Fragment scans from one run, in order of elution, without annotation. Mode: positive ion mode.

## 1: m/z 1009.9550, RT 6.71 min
mz: [997.581,939.541,889.028,824.511,824.010,823.513,773.486,772.986,716.947,364.151,242.148,201.123,129.102,120.081]
intensity: [36,37,40,36,37,64,41,39,49,39,53,42,70,100]

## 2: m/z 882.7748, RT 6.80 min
mz: [824.010,823.501,716.941,716.438,630.422,286.138,216.096,205.100,201.123,187.145,187.071,129.102,120.080,102.053]
intensity: [32,28,36,46,29,38,43,25,26,29,25,78,100,29]

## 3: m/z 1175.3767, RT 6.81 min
mz: [1048.597,1047.593,1047.109,996.567,954.437,939.533,889.025,824.001,231.105,216.098,189.122,136.072,129.102,120.080]
intensity: [27,62,30,28,34,40,45,35,31,55,27,29,100,75]

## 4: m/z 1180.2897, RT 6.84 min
mz: [1166.521,1104.646,1047.606,997.580,969.525,689.282,405.217,244.094,217.083,215.137,159.090,136.074,129.102,120.081]
intensity: [32,33,35,45,36,34,40,33,41,43,34,40,41,100]

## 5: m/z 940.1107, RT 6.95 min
mz: [840.385,824.011,823.504,716.945,716.442,659.899,515.282,287.101,259.103,216.098,181.059,172.069,129.101,120.081]
intensity: [26,25,30,34,29,24,23,22,33,40,22,22,55,100]

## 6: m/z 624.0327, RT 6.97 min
mz: [622.029,558.015,540.005,477.988]
intensity: [100,4,11,5]

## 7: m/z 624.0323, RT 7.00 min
mz: [622.028,558.016,540.005,477.989,393.970]
intensity: [100,4,11,5,3]

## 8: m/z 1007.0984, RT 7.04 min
mz: [997.075,939.548,889.529,823.994,823.493,772.986,387.195,242.148,219.111,216.098,173.125,129.101,120.079,110.070]
intensity: [44,36,47,53,48,47,41,45,36,42,80,68,100,36]

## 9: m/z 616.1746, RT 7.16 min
mz: [616.174,614.193,602.163,593.731,559.177,558.166,557.161,555.156,498.153,474.851,323.232,251.868,211.950,209.814]
intensity: [100,6,3,4,4,32,40,9,6,3,4,3,4,3]

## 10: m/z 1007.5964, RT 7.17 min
mz: [997.545,824.019,823.506,716.951,716.443,694.358,460.267,242.148,235.107,201.122,173.128,136.069,129.100,120.080]
intensity: [37,24,38,43,24,25,24,29,25,32,27,27,100,40]

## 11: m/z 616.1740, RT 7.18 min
mz: [616.175,614.182,602.164,602.122,560.158,559.162,558.164,557.160,555.167,544.162,543.144,499.147,498.147,476.366]
intensity: [100,7,1,1,2,3,15,39,3,1,3,2,6,1]

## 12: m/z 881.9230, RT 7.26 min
mz: [716.947,716.444,373.162,328.159,273.134,244.136,244.092,215.141,205.107,197.128,187.071,159.095,129.100,120.080]
intensity: [25,38,27,26,32,26,37,27,27,29,36,34,71,100]

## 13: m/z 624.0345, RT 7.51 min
mz: [622.029,558.015,540.006,477.988,475.992,393.970]
intensity: [100,5,13,5,3,3]

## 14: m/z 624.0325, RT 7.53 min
mz: [622.028,558.019,540.006,477.987,475.990,455.986,393.969]
intensity: [100,5,14,5,3,3,3]

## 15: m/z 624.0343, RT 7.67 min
mz: [622.028,558.016,540.005,477.990,475.992,455.988,393.968]
intensity: [100,5,13,5,3,3,3]

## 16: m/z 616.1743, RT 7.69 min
mz: [616.172,614.180,559.151,558.750,558.159,557.163,529.766,523.586,509.411,498.159,476.171,321.085,274.084,136.078]
intensity: [100,5,7,5,11,30,5,5,5,11,6,6,5,6]

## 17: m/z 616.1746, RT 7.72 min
mz: [616.173,614.185,561.826,558.165,557.160,523.395,500.886,489.500,462.003,436.980,391.150,327.000,316.895,222.845]
intensity: [100,12,6,20,50,7,7,8,7,7,7,8,7,7]

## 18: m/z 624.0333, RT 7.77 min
mz: [622.028,558.015,540.005,477.988,475.992]
intensity: [100,4,12,5,3]

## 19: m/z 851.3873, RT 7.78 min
mz: [806.420,544.229,439.203,438.192,437.192,381.266,368.191,201.113,186.088,170.045,136.070,129.103,120.080,110.069]
intensity: [12,13,13,36,100,11,14,15,11,11,14,15,13,13]

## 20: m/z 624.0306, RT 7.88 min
mz: [622.029,558.016,540.006,477.989,475.991]
intensity: [100,5,14,5,3]

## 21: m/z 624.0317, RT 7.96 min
mz: [622.029,558.015,540.005,477.987,475.992,393.970]
intensity: [100,4,12,5,3,4]

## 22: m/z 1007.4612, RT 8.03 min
mz: [978.254,794.409,622.024,517.300,326.170,314.117,296.167,249.121,245.119,216.098,204.137,183.148,136.076,120.080]
intensity: [28,38,25,24,51,28,26,26,25,25,24,36,34,100]

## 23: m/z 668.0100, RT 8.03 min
mz: [622.030,589.993,566.927,539.997,539.956,523.026,443.372,262.118,243.116,227.987,222.117,174.008,120.077,91.067]
intensity: [100,13,13,12,12,14,13,12,12,12,12,13,13,14]

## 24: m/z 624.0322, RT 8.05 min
mz: [622.028,558.014,540.004,477.987,475.993]
intensity: [100,5,13,6,3]

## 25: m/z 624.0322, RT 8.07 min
mz: [622.029,558.015,540.007,477.989,455.990]
intensity: [100,4,12,5,4]

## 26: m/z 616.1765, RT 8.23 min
mz: [616.172,614.187,558.168,557.162,542.132,482.379,434.105,407.478,403.319,396.858,318.867,246.286,239.916,162.047]
intensity: [100,13,12,44,12,12,12,13,12,13,12,12,11,12]

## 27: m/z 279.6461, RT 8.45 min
mz: [228.976,208.001,198.968,192.959,184.073,180.958,162.945,154.939,139.031,136.930,125.000,118.920,112.991,104.106]
intensity: [23,23,20,25,100,29,47,25,18,44,26,27,36,51]

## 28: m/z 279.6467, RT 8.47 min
mz: [240.101,212.945,192.953,184.074,180.956,162.947,156.889,136.929,135.924,124.999,118.918,112.991,104.108,98.983]
intensity: [30,28,27,100,51,89,24,58,38,37,25,55,53,26]

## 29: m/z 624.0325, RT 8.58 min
mz: [622.029,558.017,540.006,477.989]
intensity: [100,4,13,6]

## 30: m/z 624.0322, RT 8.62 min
mz: [624.031,622.029,558.019,540.004,477.989,475.995,455.984]
intensity: [3,100,4,11,6,3,3]

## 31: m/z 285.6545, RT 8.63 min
mz: [247.112,210.968,192.956,184.073,180.958,172.950,162.945,154.942,136.931,130.999,125.000,118.918,112.990,104.106]
intensity: [15,15,34,94,20,17,60,14,100,13,18,17,40,42]

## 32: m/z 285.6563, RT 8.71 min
mz: [247.113,210.966,192.958,184.074,181.964,180.958,163.016,162.947,158.038,138.962,136.931,118.919,112.990,104.108]
intensity: [12,37,37,100,14,36,13,37,17,12,43,22,29,31]

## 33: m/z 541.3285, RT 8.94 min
mz: [504.342,486.268,485.262,483.243,476.253,475.225,339.288,334.147,216.977,184.074,180.960,146.981,105.066,104.106]
intensity: [8,16,100,13,7,11,12,8,8,17,7,12,7,35]

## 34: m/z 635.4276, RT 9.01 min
mz: [635.427,622.028,571.039,545.516,534.265,520.685,496.761,482.235,461.528,419.241,399.057,328.120,217.966,205.096]
intensity: [100,9,9,9,10,9,10,10,9,9,11,9,9,9]

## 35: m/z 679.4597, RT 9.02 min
mz: [679.458,625.218,622.028,606.892,582.015,565.672,542.944,378.683,351.390,328.690,309.064,234.930,219.129,104.109]
intensity: [100,9,27,9,9,9,8,9,12,10,11,8,9,8]

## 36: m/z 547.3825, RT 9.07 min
mz: [547.380,486.263,485.270,477.770,477.246,471.194,464.487,459.220,441.208,395.848,184.073,161.964,146.981,136.928]
intensity: [100,25,22,12,15,14,12,14,14,12,63,12,15,14]

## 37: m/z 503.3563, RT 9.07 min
mz: [503.354,459.244,440.148,439.508,420.166,365.299,319.191,311.034,309.054,306.944,272.945,209.984,145.042,117.069]
intensity: [100,13,8,8,10,20,8,8,9,8,7,7,8,8]

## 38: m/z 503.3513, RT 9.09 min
mz: [503.354,477.213,465.088,443.246,441.296,368.389,330.971,327.310,322.849,315.094,231.886,184.074,170.994,135.120]
intensity: [100,16,9,10,11,10,10,10,10,9,10,12,9,10]

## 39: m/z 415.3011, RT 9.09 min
mz: [415.302,369.148,351.162,340.059,333.132,331.210,324.392,280.349,275.026,272.051,256.029,248.958,136.918,107.966]
intensity: [100,12,8,10,9,8,10,9,9,9,9,8,8,10]

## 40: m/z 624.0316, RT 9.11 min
mz: [622.028,558.015,540.005,477.988,475.991,393.972]
intensity: [100,4,13,6,3,3]

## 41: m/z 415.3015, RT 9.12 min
mz: [415.302,390.874,357.166,354.879,295.197,273.906,273.093,253.133,229.993,187.004,155.982,147.126,136.925,97.968]
intensity: [100,11,13,10,11,11,10,10,10,10,11,10,19,10]

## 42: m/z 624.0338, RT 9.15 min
mz: [622.029,558.017,540.006,477.988,475.992]
intensity: [100,5,14,5,3]

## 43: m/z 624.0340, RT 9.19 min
mz: [622.029,558.014,540.005,477.988,475.991,393.970]
intensity: [100,3,11,5,3,4]

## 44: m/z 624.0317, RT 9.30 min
mz: [622.029,558.015,540.005,477.990]
intensity: [100,4,11,5]

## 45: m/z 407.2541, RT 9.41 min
mz: [358.397,341.235,339.208,337.203,244.012,175.986,170.034,169.026,139.032,139.011,121.100,114.005,112.998,105.072]
intensity: [8,10,9,12,8,12,10,100,8,9,11,11,90,8]

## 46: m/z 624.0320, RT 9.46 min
mz: [624.034,622.029,558.016,540.005,477.988,475.995,393.970]
intensity: [3,100,4,13,5,3,3]

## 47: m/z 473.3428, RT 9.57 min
mz: [473.345,471.345,418.492,348.055,339.293,335.006,315.974,269.154,258.967,254.919,228.137,136.059,134.974,121.098]
intensity: [100,10,12,10,24,11,11,10,11,10,11,10,10,11]

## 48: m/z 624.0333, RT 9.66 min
mz: [624.035,622.029,558.016,540.005,477.989,475.994]
intensity: [3,100,4,12,5,3]

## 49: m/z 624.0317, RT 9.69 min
mz: [622.028,558.015,540.005,477.989,455.987]
intensity: [100,6,12,6,3]

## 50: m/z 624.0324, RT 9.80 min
mz: [622.029,558.016,540.005,477.989,475.992,393.968]
intensity: [100,5,12,5,4,3]

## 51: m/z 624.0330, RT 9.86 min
mz: [624.034,622.029,558.016,540.005,477.991,475.993,393.969]
intensity: [3,100,4,14,6,3,4]

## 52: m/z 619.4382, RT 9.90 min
mz: [619.440,558.015,541.007,540.005,477.988,475.991,457.986,455.986,415.972,413.976,393.972,351.960,331.953,289.943]
intensity: [15,43,11,100,47,30,8,27,20,12,22,13,15,10]

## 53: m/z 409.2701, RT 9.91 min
mz: [359.256,339.219,315.942,303.079,268.831,256.086,253.091,252.870,246.980,229.913,201.941,169.025,148.095,112.999]
intensity: [10,10,11,9,10,8,8,8,9,9,8,72,8,100]

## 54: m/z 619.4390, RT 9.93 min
mz: [619.436,558.014,541.000,540.005,477.988,475.993,455.985,415.973,413.976,393.970,351.956,331.958,290.926,289.942]
intensity: [10,32,9,100,49,23,30,11,28,22,8,12,8,12]

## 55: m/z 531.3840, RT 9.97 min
mz: [531.383,489.231,475.215,471.216,447.238,447.204,433.210,415.191,395.029,339.217,327.051,242.995,225.954,143.987]
intensity: [100,18,26,14,16,13,18,18,12,21,12,15,11,13]

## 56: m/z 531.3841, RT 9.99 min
mz: [531.386,475.212,461.515,421.873,390.363,339.168,337.330,314.932,299.797,293.019,192.012,186.966,168.959,150.943]
intensity: [100,14,13,12,12,12,11,13,12,12,12,12,19,18]

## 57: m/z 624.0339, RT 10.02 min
mz: [622.029,558.014,540.006,477.989]
intensity: [100,4,12,5]

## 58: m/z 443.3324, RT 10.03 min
mz: [443.334,441.252,424.764,377.073,365.146,343.854,340.048,315.904,297.990,242.928,228.974,170.002,154.927,136.922]
intensity: [100,10,10,9,9,9,11,10,10,9,10,10,9,10]

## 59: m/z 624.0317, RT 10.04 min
mz: [624.033,622.029,558.016,540.007,477.987,475.992,455.986,393.969]
intensity: [3,100,6,16,6,3,3,4]

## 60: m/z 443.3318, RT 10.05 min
mz: [443.333,441.247,359.102,332.334,323.218,313.263,308.956,301.927,267.960,262.099,254.087,200.995,136.922,112.940]
intensity: [100,9,10,9,11,9,10,9,9,10,9,9,16,10]

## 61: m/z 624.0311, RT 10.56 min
mz: [622.029,558.016,540.005,477.988,393.970]
intensity: [100,4,14,4,4]

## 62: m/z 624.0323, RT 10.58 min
mz: [624.032,622.028,558.016,540.006,477.990,475.992,393.972]
intensity: [3,100,5,15,6,4,3]

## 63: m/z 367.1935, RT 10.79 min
mz: [367.193,339.271,321.157,303.128,277.117,267.205,237.071,232.069,231.069,209.048,192.037,191.038,187.020,97.965]
intensity: [100,11,10,10,14,13,10,11,10,10,12,15,10,11]

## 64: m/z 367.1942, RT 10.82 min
mz: [367.196,337.208,281.173,280.097,261.114,231.065,221.083,209.049,197.045,181.078,159.113,133.031,104.999,97.968]
intensity: [100,11,8,8,8,12,8,11,12,8,9,8,8,10]

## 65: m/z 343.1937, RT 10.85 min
mz: [343.193,321.234,211.068,210.053,203.034,177.054,169.048,153.024,119.016,118.038,111.981,109.032,105.068,104.998]
intensity: [100,10,10,8,8,7,11,9,10,7,9,10,11,10]

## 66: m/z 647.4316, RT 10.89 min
mz: [367.193,361.205,344.197,343.193,327.217]
intensity: [10,24,18,100,9]

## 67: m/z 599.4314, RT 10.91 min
mz: [355.217,343.190,341.302,341.196,339.206,338.207,337.204,321.226,321.195,320.196,319.194]
intensity: [10,5,4,5,4,20,100,6,5,27,83]

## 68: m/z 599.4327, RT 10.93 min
mz: [355.213,338.206,337.204,321.229,321.200,320.195,319.194]
intensity: [5,26,100,4,3,14,70]

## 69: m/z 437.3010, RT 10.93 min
mz: [349.158,343.192,337.202,336.176,319.196,285.159,221.222,221.163,170.056,170.027,169.026,114.002,112.999,94.988]
intensity: [4,4,8,4,11,4,4,5,4,6,88,4,100,4]

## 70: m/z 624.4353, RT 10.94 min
mz: [622.028,558.015,540.007,477.987,475.994,455.987,393.970,361.204,343.194]
intensity: [100,6,15,6,3,4,3,3,15]

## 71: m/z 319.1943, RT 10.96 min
mz: [319.191,306.763,306.226,273.191,262.721,229.926,201.077,198.963,191.861,190.045,153.026,125.128,119.090,110.973]
intensity: [100,20,17,16,15,14,14,15,16,15,14,18,15,15]

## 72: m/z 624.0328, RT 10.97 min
mz: [622.029,558.015,540.005,477.988,343.194]
intensity: [100,4,13,6,6]

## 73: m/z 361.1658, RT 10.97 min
mz: [343.191,338.207,337.201,320.195,319.192,205.020,199.009,196.989,194.992,177.027,169.016,167.004,156.979,150.977]
intensity: [21,51,84,28,100,22,21,25,25,21,22,38,21,30]

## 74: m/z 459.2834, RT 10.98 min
mz: [459.283,457.345,419.117,378.001,349.017,348.965,337.201,320.207,319.194,191.048,191.010,179.038,134.982,109.102]
intensity: [100,14,11,11,13,12,15,12,14,11,22,12,19,12]

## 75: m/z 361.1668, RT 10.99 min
mz: [355.213,343.185,339.213,338.209,337.205,320.193,319.193,191.011,189.007,184.987,179.987,172.975,157.019,143.004]
intensity: [16,20,14,31,100,28,75,15,15,19,19,13,18,15]

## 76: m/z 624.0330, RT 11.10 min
mz: [622.029,558.015,540.005,477.988,393.968]
intensity: [100,5,13,5,3]

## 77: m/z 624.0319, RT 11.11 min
mz: [622.028,558.016,540.005,477.988,475.994,393.970]
intensity: [100,5,12,5,4,4]

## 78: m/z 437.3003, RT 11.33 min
mz: [411.889,377.193,315.166,313.154,215.111,184.982,170.031,169.025,144.047,141.956,127.999,121.100,112.999,109.105]
intensity: [9,8,7,9,7,10,14,100,9,12,9,12,80,8]

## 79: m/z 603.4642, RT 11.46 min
mz: [358.232,357.229,341.223,340.221,339.220,338.208,337.203,337.082,325.205,324.209,322.212,321.209,320.211,319.193]
intensity: [8,28,4,15,100,4,7,3,5,4,15,90,4,7]

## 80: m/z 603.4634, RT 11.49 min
mz: [358.236,357.232,341.224,340.223,339.220,337.199,322.212,321.209,320.201,319.194]
intensity: [8,21,6,13,100,5,23,74,4,6]

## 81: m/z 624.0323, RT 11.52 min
mz: [622.028,558.017,540.005,477.989,475.991,455.985]
intensity: [100,5,14,7,3,3]

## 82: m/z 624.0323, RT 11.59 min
mz: [622.029,558.016,540.006,477.990,393.970]
intensity: [100,3,13,5,3]

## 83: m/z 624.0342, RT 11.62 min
mz: [622.029,558.015,540.005,477.989]
intensity: [100,3,13,5]

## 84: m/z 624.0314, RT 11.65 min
mz: [624.029,622.029,558.016,540.004,477.990,393.972]
intensity: [3,100,5,12,7,4]

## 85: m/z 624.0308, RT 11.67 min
mz: [622.029,558.018,540.005,477.987,455.989]
intensity: [100,4,12,4,3]

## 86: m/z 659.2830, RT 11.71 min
mz: [659.283,617.204,571.995,569.138,558.152,507.729,500.156,454.305,366.231,351.005,343.086,336.169,212.005,129.104]
intensity: [100,18,12,14,14,12,11,11,12,15,12,16,14,12]

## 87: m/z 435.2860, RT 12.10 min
mz: [433.280,386.210,359.234,319.198,316.208,226.068,220.040,188.922,169.024,139.021,120.082,115.003,113.000,95.084]
intensity: [11,11,11,12,11,11,13,11,100,12,11,11,38,11]

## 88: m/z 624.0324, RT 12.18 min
mz: [622.030,558.019,540.004,477.988,455.986]
intensity: [100,4,12,5,3]

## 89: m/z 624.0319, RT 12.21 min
mz: [622.028,558.018,540.005,477.988,475.995,393.969]
intensity: [100,5,15,5,4,4]

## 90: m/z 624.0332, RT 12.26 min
mz: [622.028,558.014,540.004,477.989,475.991,455.986,393.970]
intensity: [100,5,12,5,3,3,4]

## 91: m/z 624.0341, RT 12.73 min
mz: [624.032,622.028,558.017,540.005,477.989,475.990]
intensity: [3,100,3,12,4,3]

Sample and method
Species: Homo sapiens
Instrument: maXis
Sample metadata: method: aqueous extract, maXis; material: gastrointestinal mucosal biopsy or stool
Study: Human dataset
